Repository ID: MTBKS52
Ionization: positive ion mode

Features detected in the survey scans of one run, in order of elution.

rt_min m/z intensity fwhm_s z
4.16 549.154 1.2e1 3 -
4.16 660.097 1.0e1 2 -
4.17 587.143 4.8e1 4 -
4.17 331.547 1.4e1 4 -
4.19 199.069 1.4e1 2 -
4.19 159.104 4.7e1 3 -
4.19 375.143 1.1e1 3 -
4.19 112.956 9.6e0 5 -
4.20 112.965 1.0e1 7 -
4.20 114.973 9.7e0 5 -
4.22 128.956 4.7e1 17 -
4.22 177.055 9.1e0 7 -
4.24 757.236 1.3e1 4 -
4.26 332.120 1.4e1 2 -
4.28 128.957 4.3e1 3 -
4.28 946.163 2.2e1 2 -
4.28 169.985 1.0e1 4 -
4.29 651.092 3.6e1 3 -
4.29 648.587 1.9e1 4 -
4.30 636.255 1.8e1 3 -
4.30 537.239 1.2e1 5 -
4.31 577.171 1.7e1 3 -
4.32 112.018 1.5e1 12 -
4.34 339.079 2.5e1 4 -
4.35 186.962 4.1e1 18 -
4.35 111.985 1.6e1 3 -
4.35 102.015 1.3e1 6 -
4.36 112.960 1.2e1 6 -
4.38 105.036 2.7e1 3 -
4.38 397.067 1.3e1 2 -
4.39 179.075 5.2e1 2 -
4.39 810.116 2.9e1 3 -
4.39 518.222 2.7e1 3 -
4.39 577.157 1.9e1 4 -
4.41 801.208 3.0e1 5 -
4.41 771.212 2.6e1 4 -
4.41 664.080 2.5e1 4 -
4.41 841.138 5.1e1 3 -
4.41 624.163 3.0e1 4 -
4.41 790.862 2.1e1 2 -
4.42 820.211 3.6e1 3 -
4.42 484.252 2.4e1 2 -
4.42 657.189 1.1e1 5 -
4.42 340.554 9.1e0 4 -
4.43 647.169 5.3e1 4 -
4.43 219.110 2.9e1 3 -
4.43 785.205 2.7e1 3 -
4.43 141.960 2.4e1 5 -
4.43 559.067 2.1e1 3 -
4.44 665.085 1.6e1 3 -
4.46 209.084 9.1e0 5 -
4.47 186.960 3.8e1 11 -
4.48 579.176 2.9e1 8 -
4.48 169.986 1.2e1 5 -
4.49 736.755 2.4e1 4 3
4.50 100.511 1.1e1 13 -
4.50 374.230 1.1e1 4 -
4.52 801.235 5.2e1 3 -
4.52 111.986 1.9e1 4 -
4.52 653.150 4.4e1 3 -
4.52 110.020 1.3e1 5 -
4.52 156.969 1.0e1 4 -
4.53 579.193 1.3e1 5 -
4.53 612.173 1.0e1 3 -
4.54 626.199 3.1e1 4 -
4.55 279.177 3.4e1 5 1
4.56 112.957 1.2e1 5 -
4.57 756.319 1.1e1 3 -
4.58 609.179 2.4e1 3 -
4.58 115.966 1.4e1 4 -
4.59 145.933 1.2e1 10 -
4.60 112.015 1.4e1 6 -
4.62 128.956 4.9e1 31 -
4.62 347.174 3.9e1 3 -
4.62 370.248 3.2e1 3 -
4.63 356.233 1.3e1 4 -
4.64 193.087 1.8e1 4 -
4.65 669.171 3.6e1 3 -
4.65 158.005 2.6e1 8 -
4.65 137.065 2.5e1 3 -
4.65 233.084 2.1e1 3 -
4.65 559.163 1.7e1 4 -
4.67 128.953 4.0e1 4 -
4.67 578.165 1.3e1 4 -
4.68 540.250 3.3e1 2 -
4.68 165.060 3.3e1 4 -
4.68 545.200 1.1e1 2 -
4.69 522.209 1.9e1 4 -
4.69 111.986 1.5e1 5 -
4.73 112.960 1.2e1 4 -
4.74 655.194 3.7e1 2 -
4.74 158.008 2.8e1 25 -
4.75 112.019 1.6e1 8 -
4.76 596.180 1.4e1 4 -
4.76 182.973 1.3e1 3 -
4.76 114.976 1.2e1 7 -
4.76 169.984 1.2e1 5 -
4.77 158.005 2.5e1 5 -
4.77 111.991 1.3e1 6 -
4.78 143.047 1.2e1 2 -
4.79 110.020 1.5e1 21 -
4.81 577.168 3.4e1 7 -
4.81 156.964 9.1e0 4 -
4.83 158.008 2.5e1 6 -
4.83 130.011 1.5e1 6 -
4.83 145.930 1.3e1 5 -
4.84 375.006 4.2e1 3 -
4.85 823.208 4.5e1 4 -
4.85 678.096 2.7e1 4 -
4.85 857.161 2.6e1 3 -
4.85 816.227 2.6e1 2 -
4.85 806.253 2.4e1 2 -
4.85 795.135 2.5e1 3 -
4.85 828.188 2.3e1 2 -
4.85 812.682 2.3e1 4 1
4.85 195.070 1.9e1 3 -
4.86 1571.452 2.6e1 3 1
4.86 565.159 1.4e1 5 -
4.87 826.150 3.5e1 3 -
4.87 130.013 1.0e1 6 -
4.87 154.992 1.0e1 4 -
4.88 793.202 4.3e1 5 -
4.88 413.074 3.7e1 4 2
4.88 648.088 3.2e1 4 -
4.88 1595.372 2.6e1 3 1
4.88 333.098 1.8e1 3 -
4.89 797.681 2.2e1 4 2
4.89 624.280 2.1e1 3 -
4.90 128.956 4.7e1 11 -
4.90 169.982 1.3e1 4 -
4.90 510.132 1.5e1 4 -
4.91 625.192 2.1e1 7 -
4.93 301.073 2.7e1 4 -
4.94 207.071 2.5e1 4 -
4.96 158.010 2.0e1 6 -
4.96 177.068 1.5e1 2 -
4.97 182.196 5.1e1 4 -
4.98 595.168 3.6e1 12 -
5.00 577.161 3.8e1 7 -
5.00 700.189 1.8e1 3 -
5.01 594.270 4.2e1 3 -
5.01 115.969 1.4e1 16 -
5.01 671.199 3.2e1 4 -
5.01 801.241 2.7e1 3 -
5.01 145.939 1.3e1 5 -
5.02 128.954 4.5e1 7 -
5.02 672.192 1.6e1 3 -
5.02 534.219 1.2e1 6 -
5.03 624.296 2.0e1 3 -
5.03 172.000 9.1e0 5 -
5.04 701.184 2.4e1 3 -
5.04 112.959 1.2e1 9 -
5.04 114.976 1.1e1 3 -
5.05 569.319 2.6e1 4 -
5.07 115.965 1.4e1 4 -
5.10 442.237 1.9e1 2 -
5.11 145.934 9.9e0 5 -
5.12 102.013 1.5e1 9 -
5.12 317.035 4.6e1 3 -
5.12 169.982 1.8e1 4 -
5.13 595.171 3.1e1 6 -
5.14 803.235 1.8e1 2 -
5.15 787.209 2.9e1 3 -
5.15 154.995 1.3e1 9 -
5.18 158.007 3.5e1 33 -
5.18 186.961 4.1e1 12 -
5.19 141.964 3.6e1 42 -
5.19 114.976 1.4e1 6 -
5.20 115.970 1.6e1 7 -
5.21 156.973 1.4e1 6 -
5.21 112.958 1.0e1 8 -
5.22 100.508 1.3e1 6 -
5.23 105.035 1.7e1 3 -
5.24 128.956 4.3e1 16 -
5.26 891.195 2.8e1 2 -
5.27 877.170 1.0e1 3 -
5.28 186.960 3.5e1 9 -
5.29 332.100 1.4e1 3 -
5.30 525.134 4.1e1 4 -
5.30 522.254 3.8e1 3 -
5.30 509.129 1.5e1 3 -
5.30 708.108 1.3e1 3 -
5.33 507.116 2.6e1 3 -
5.34 402.251 1.0e1 2 -
5.35 141.967 3.3e1 7 -
5.35 133.103 2.5e1 3 -
5.37 141.963 3.3e1 16 -
5.37 284.082 1.7e1 3 -
5.37 102.014 1.3e1 4 -
5.39 169.980 1.2e1 5 -
5.40 835.276 2.5e1 3 1
5.40 100.512 1.4e1 11 -
5.41 520.239 3.5e1 7 -
5.41 145.936 1.3e1 23 -
5.42 520.233 3.2e1 6 -
5.42 112.018 2.8e1 21 -
5.42 110.022 2.0e1 9 -
5.45 114.974 1.0e1 4 -
5.45 422.101 1.2e1 3 -
5.46 139.989 1.2e1 4 -
